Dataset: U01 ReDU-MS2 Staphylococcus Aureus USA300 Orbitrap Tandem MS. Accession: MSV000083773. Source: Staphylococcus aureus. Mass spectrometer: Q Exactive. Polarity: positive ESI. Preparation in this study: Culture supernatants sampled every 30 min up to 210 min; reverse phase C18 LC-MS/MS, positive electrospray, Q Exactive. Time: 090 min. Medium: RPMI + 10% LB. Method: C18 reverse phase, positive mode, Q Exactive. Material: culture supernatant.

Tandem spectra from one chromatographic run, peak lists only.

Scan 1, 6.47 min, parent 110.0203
strong (>30%): 70.0655 69.0451
medium (5-30%): 69.9046 55.9437

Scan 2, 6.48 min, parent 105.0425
strong (>30%): 60.0812 64.0162
medium (5-30%): 58.0656 61.0846

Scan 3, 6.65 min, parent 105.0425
strong (>30%): 60.0812 64.0162
medium (5-30%): 58.0655 61.0845

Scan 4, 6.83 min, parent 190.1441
strong (>30%): 190.1442
medium (5-30%): 150.1028 107.9671 149.1075 133.0321 149.0824 104.0529 150.0588 155.9603 103.0892 95.9201 119.9677 60.9815 57.8888
